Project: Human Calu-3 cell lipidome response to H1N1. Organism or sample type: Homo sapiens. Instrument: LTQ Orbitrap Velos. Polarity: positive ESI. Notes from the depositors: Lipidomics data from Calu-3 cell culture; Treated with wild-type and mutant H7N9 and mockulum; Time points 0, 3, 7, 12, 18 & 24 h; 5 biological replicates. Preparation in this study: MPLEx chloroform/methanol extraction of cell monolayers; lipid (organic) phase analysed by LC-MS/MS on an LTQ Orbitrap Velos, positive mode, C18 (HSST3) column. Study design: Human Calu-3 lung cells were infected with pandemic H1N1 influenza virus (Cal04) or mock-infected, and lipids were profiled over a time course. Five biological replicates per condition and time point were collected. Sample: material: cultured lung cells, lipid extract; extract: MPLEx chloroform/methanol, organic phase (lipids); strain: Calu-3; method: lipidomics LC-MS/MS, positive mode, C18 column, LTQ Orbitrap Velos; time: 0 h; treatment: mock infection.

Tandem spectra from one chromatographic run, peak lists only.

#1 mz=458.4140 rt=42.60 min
strong (>30%): 174.0948 325.3254
medium (5-30%): 156.1151 440.4249

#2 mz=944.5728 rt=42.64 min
strong (>30%): 824.6411 900.3533 926.4930
medium (5-30%): 524.1134 573.2490 588.3752 614.6144 697.5403 708.3971 722.6050 768.8663 782.6566 786.4852 798.5778 826.5403 841.6176 846.3832 856.5951 857.7009 859.2379 864.6907 885.6310 888.4543 901.3491 902.0485 908.3860 912.6101 927.2433

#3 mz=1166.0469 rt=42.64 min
strong (>30%): 546.0270 646.0197
medium (5-30%): 100.0379 100.0743 110.0583 138.0527 156.0632 518.0324 618.0272
weak (<5%): 128.0691 455.3054 674.0494

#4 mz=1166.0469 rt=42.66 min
strong (>30%): 602.0800 702.1532
medium (5-30%): 546.0466 646.1034

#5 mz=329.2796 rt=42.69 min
strong (>30%): 91.0531 105.0685 107.0477 133.0630 143.0835
medium (5-30%): 95.0843 97.1000 98.9829 105.0322 109.0997 117.0683 129.0681 131.0837 145.0990 157.0988 161.0936 171.1143 311.2690 329.2781
weak (<5%): 111.1153

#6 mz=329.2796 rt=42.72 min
strong (>30%): 311.2430
medium (5-30%): 97.0960 105.0463 107.0166 111.1439 117.0207 119.0265 125.1602 129.0255 131.0284 132.9967 139.1717 143.0068 145.0382 157.1535 161.0138 171.0879 175.1177 185.0746 207.1676 251.0638 253.0627 285.2483
weak (<5%): 147.1092

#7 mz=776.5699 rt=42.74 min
strong (>30%): 184.0159
medium (5-30%): 758.7101
weak (<5%): 653.4204

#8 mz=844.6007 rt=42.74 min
strong (>30%): 264.2645
medium (5-30%): 184.0704 252.2648 282.2747 504.5056 520.5001

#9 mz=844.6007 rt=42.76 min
strong (>30%): 264.2815 502.6006 520.5464
medium (5-30%): 459.3256 490.5280 504.5451 505.2890 506.2087 659.8634 682.5205 785.7682 826.7738
weak (<5%): 256.2981 407.3864 801.7623

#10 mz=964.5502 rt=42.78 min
strong (>30%): 866.6947 884.6992
medium (5-30%): 427.1367 594.6500 770.1283 879.5449 885.6891 905.7832 941.7192 946.5350 947.5184
weak (<5%): 462.8113 466.3270 467.3276 722.4567 723.7266 799.1395 827.5449 907.3051 922.6241

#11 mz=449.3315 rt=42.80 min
strong (>30%): 329.2695 393.2823 431.3919
medium (5-30%): 243.0906 248.9427 291.2921 313.1546 314.1955 326.1922 353.2657 361.3037 377.7614 380.8086 385.8423 389.0449 394.3951 404.3541 405.1909 413.3000 421.1911 430.7236 432.3850 440.0139 440.8097
weak (<5%): 182.9878 192.0760 387.4000 411.4121

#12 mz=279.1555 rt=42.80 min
strong (>30%): 149.0213
medium (5-30%): 95.0844 109.0997 121.0986 201.0423 243.2072 261.2175

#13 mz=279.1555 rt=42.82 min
strong (>30%): 148.9327 205.0047 261.1976
medium (5-30%): 166.9897 189.0833 204.2148 207.0726 233.1087 237.1480 243.2907 262.1461
weak (<5%): 177.0222 196.9975 209.0811

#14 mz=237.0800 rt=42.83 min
strong (>30%): 116.9665 195.0332
medium (5-30%): 134.9767 237.0798

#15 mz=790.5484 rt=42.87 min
strong (>30%): 605.5625 790.5430
medium (5-30%): 177.0395 183.9996 435.1124 520.6968 524.6766 591.3876 606.4860 618.3505 626.5602 649.6000 728.4678 730.4841 731.5938 732.3490 744.5183 746.8304 747.5480 772.7634 773.7089
weak (<5%): 185.1389 464.3209 523.4410 672.8501 703.5145 705.6438

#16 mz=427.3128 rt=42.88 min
strong (>30%): 427.3125
medium (5-30%): 101.0585 111.0426 129.0529 143.0447 307.2569
weak (<5%): 147.0631 269.2070

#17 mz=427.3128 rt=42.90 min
strong (>30%): 269.1594 307.2205
medium (5-30%): 129.0135 287.2519 409.2722

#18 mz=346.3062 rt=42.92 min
strong (>30%): 328.0771 329.3483
medium (5-30%): 129.1377 185.1018 190.1577 206.9633 225.0184 227.2182 241.9970 246.0608 272.2065 286.1724 288.1518 293.2586 311.0989 318.1905 330.4108 337.6501
weak (<5%): 108.1410 111.0532 202.0576 287.1141 327.1966

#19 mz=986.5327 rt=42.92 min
strong (>30%): 722.5425 986.5304
medium (5-30%): 286.9765 723.5464 866.5842 867.5866
weak (<5%): 142.9365 449.0268 467.0362 704.5321

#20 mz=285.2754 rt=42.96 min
strong (>30%): 103.0521 163.2000 177.1425 187.2199 201.1362 215.2665 229.2449 243.2137 267.1695
medium (5-30%): 115.1026 117.0741 125.1344 131.1548 135.0444 139.1393 145.1271 149.1598 153.1734 159.1822 167.2073 181.2108 185.2298 191.1230 223.1579 225.1256 265.3249 268.1205 285.2726

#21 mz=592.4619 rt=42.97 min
strong (>30%): 104.1058 592.4614
medium (5-30%): 184.0707

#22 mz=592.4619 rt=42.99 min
strong (>30%): 531.3412 533.3510 574.4379 575.3490
medium (5-30%): 184.0559 391.3314 409.4181 472.2373 491.9657 505.4169 507.3017 515.4619 532.3439 534.4005 535.2562 537.7683 557.1852 573.4480 576.2182 583.8458 584.4642
weak (<5%): 181.0685 428.4500 504.2357 529.5978 547.5508

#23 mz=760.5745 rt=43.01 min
strong (>30%): 183.9803 742.5793
medium (5-30%): 505.2494 522.4695 575.5734 619.6190 743.4580
weak (<5%): 496.3406 504.3997 547.3795

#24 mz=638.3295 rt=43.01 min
strong (>30%): 526.1758 582.2369
medium (5-30%): 184.0705 283.2592 393.0805 394.0837 525.1712 581.2332
weak (<5%): 185.0737 311.2924 337.0194 470.1136

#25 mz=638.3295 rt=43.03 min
strong (>30%): 582.1223 621.5009
medium (5-30%): 311.3157 620.4213
weak (<5%): 578.3116

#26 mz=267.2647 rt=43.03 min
strong (>30%): 224.9754 227.9219
medium (5-30%): 237.9173 267.2626

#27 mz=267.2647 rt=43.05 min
strong (>30%): 97.0944 211.0890 249.1827
medium (5-30%): 81.0765 109.1278 111.1510 123.1388 125.1103 137.1192 155.1216 165.1770 167.1218 169.1149 179.2038 207.1365 208.0129 221.2655 225.1648 231.2852
weak (<5%): 149.1134 209.1143

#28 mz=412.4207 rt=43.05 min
strong (>30%): 189.0128 301.1364
medium (5-30%): 100.0745 101.0576 111.0425 128.0688 156.1361 164.1047 171.0031 243.1694 244.1742 297.2743 328.0767 356.2599 395.0581
weak (<5%): 97.0995 327.0703

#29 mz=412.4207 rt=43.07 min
strong (>30%): 394.2499 395.2103
medium (5-30%): 128.0809 216.9730 218.0528 234.1106 242.8017 244.1488 255.0575 292.2911 297.3152 300.2745 301.0983 337.1841 351.2923 352.3300 353.9051 355.8781 370.1884 376.3508 377.4553 397.0262 398.2724 403.8590
weak (<5%): 181.1861 209.1395 270.0721 331.1573

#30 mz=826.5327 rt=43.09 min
strong (>30%): 184.0156 606.5853 739.5531 767.6414 808.4922
medium (5-30%): 482.3525 495.2940 518.1609 536.2782 569.3190 607.3097 619.6795 620.5361 636.4481 641.7116 646.6396 686.5488 695.2820 704.7759 712.3658 725.6201 752.5490 766.3619 768.6276 776.4716 784.7014 791.0303 809.4146

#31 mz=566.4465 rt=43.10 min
strong (>30%): 104.1057 566.4462
medium (5-30%): 184.0706

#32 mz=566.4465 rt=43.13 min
strong (>30%): 505.3287 506.2617 548.4095 549.4672
medium (5-30%): 184.0172 272.2825 294.2119 372.2050 379.2296 398.2187 408.3244 441.3109 446.2213 458.9518 481.0472 490.5044 503.2268 504.2853 508.4385 510.3225 519.4874 520.2617 521.2042 522.7533 523.5266 530.5197 531.3782 557.0810

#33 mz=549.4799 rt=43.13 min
strong (>30%): 95.0843 97.0999 109.0997 121.0994 123.1152 135.1149 378.3954 549.4811
medium (5-30%): 93.0688 96.0876 107.0841 110.1031 111.1153 112.1182 122.1030 136.1182 137.1306 149.1304 211.2022 219.2073 237.2179 238.2213 239.2330 265.2500 376.3871 377.3904 396.4055 532.3949

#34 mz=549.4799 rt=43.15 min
strong (>30%): 532.4282
medium (5-30%): 237.2248 238.2914 265.2035 396.4273 490.2784 494.2837 507.4820 533.3434
weak (<5%): 239.2061 240.2697 476.5243 491.3420 542.2521

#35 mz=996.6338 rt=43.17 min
strong (>30%): 978.7212
medium (5-30%): 510.5467 606.6505 633.6657 834.3463 853.5712 880.8497 893.3955 909.4999 911.4175 916.7297
weak (<5%): 575.2993 697.1873 704.0590 775.3712 936.6331 984.6202 986.5723

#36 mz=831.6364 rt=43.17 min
strong (>30%): 283.0147
medium (5-30%): 184.0705 549.4794

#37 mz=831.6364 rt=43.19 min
strong (>30%): 282.9744
medium (5-30%): 549.5347 571.5767 589.5851 813.6285

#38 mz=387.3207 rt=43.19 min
strong (>30%): 95.0842 105.0684 109.0996 122.0947
medium (5-30%): 91.0534 100.9961 112.0537 123.1152 191.8554 222.9752 237.9608 241.1476 296.3237 357.2903

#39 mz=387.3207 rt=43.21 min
strong (>30%): 267.3174 369.2722
medium (5-30%): 105.1271 123.1518 131.1249 165.1969 177.2210 183.0208 227.1734 239.2757 265.3078 285.1563 299.0720 327.1271 329.2915 331.2058 341.2798 343.7415 345.2553 351.3223 357.1649 370.1429
weak (<5%): 189.1881 255.1536 311.3472

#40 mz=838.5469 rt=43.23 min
strong (>30%): 601.8877 620.3978 653.6783 658.8588 735.3153 778.5951 779.5116 782.4869 820.6046
medium (5-30%): 207.9556 241.2204 341.2826 398.2030 402.3430 454.3461 553.2870 602.6144 617.4001 618.4341 695.0480 719.3717 755.9711 781.7640 790.4844 803.3500 806.4928 816.7363 821.8245

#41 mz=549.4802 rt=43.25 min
strong (>30%): 95.0843 549.4793
medium (5-30%): 93.0686 97.0999 109.0997 111.1153 121.0994 123.1152 135.1149 137.1304 149.1303 219.2077 237.2175 239.2335 377.3918 395.4020 531.3920
weak (<5%): 107.0840 125.1306 151.1456 153.1255 163.1457 211.2019 221.2222 265.2481 376.3896 475.3692 493.2436

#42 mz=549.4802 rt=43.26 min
strong (>30%): 237.2025 531.4672
medium (5-30%): 123.1490 135.0895 211.1792 219.1650 239.2108 265.2638 293.2707 395.4167 475.5363 493.2680 530.6910 532.4833

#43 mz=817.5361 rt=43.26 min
strong (>30%): 184.0704 313.2688 433.2257 487.2148 505.2238
medium (5-30%): 176.9897 185.0744 194.9999 385.2677 415.2167 425.2616 599.3676 799.4637
weak (<5%): 265.2661 397.9702 425.6593 430.2470 530.2719 652.6509 781.7319

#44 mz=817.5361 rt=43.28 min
strong (>30%): 505.3197 799.5123
medium (5-30%): 433.2828 487.3234 599.4739 758.2329
weak (<5%): 632.4065 759.4290 785.4901

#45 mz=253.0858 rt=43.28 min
strong (>30%): 108.9250 116.9664 168.9814 195.0331 229.9199
medium (5-30%): 95.0843 109.0998 123.1154 126.9351 132.9611 150.9534 150.9717 192.9995 196.1676 211.0269 235.1619
weak (<5%): 97.1003 98.9830 135.1159 207.2098 217.1906 235.1241 239.9146

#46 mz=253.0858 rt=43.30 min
strong (>30%): 193.0561 195.0841 210.9916 235.1031
medium (5-30%): 59.0890 169.0255 175.0654 207.2591 217.1401
weak (<5%): 177.0399 179.1846

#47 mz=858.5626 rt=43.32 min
strong (>30%): 184.0312 673.5623 755.2052 771.4830 799.5597 840.4407 841.4601
medium (5-30%): 185.2005 257.1833 290.0175 307.1817 363.0436 490.3959 516.2616 556.8601 595.6873 652.0229 670.4993 681.6338 728.4640 738.2921 764.3966 774.4054 781.3650 798.6465 810.6993 818.1027 826.6306

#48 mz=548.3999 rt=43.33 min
strong (>30%): 376.3883 394.3984
medium (5-30%): 155.0082 474.3633 530.3889 548.3972

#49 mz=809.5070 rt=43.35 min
strong (>30%): 184.0706
medium (5-30%): 146.9794 185.0735 305.9848 372.1522 591.3166 626.5035 747.7702 750.5145
weak (<5%): 106.8836 150.0239 225.2068 393.2146 440.7973 533.0319 617.4332 722.4776 730.9092 738.3953

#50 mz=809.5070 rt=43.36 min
strong (>30%): 750.6399 809.4950
medium (5-30%): 373.3882 590.3918 591.3793 711.8774 724.6960 749.1090 787.7006 791.6675
weak (<5%): 184.0439 329.1737 372.3599 449.0913 475.1893 481.2809 528.4376 543.2427 567.1930 574.3221 626.8260 652.5984 679.0759 697.6577 751.2913 773.3805 777.5891 792.6254

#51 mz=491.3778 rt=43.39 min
strong (>30%): 473.2715
medium (5-30%): 216.9547 225.1189 237.2523 295.1634 329.2869 330.2702 347.2469 356.4389 361.1797 384.0891 386.2289 403.2203 405.9558 406.9266 409.2275 414.3210 426.9142 429.3215 431.2016 433.7325 439.1679 446.5215 456.5308 457.2002 462.0038 474.2649
weak (<5%): 195.0839
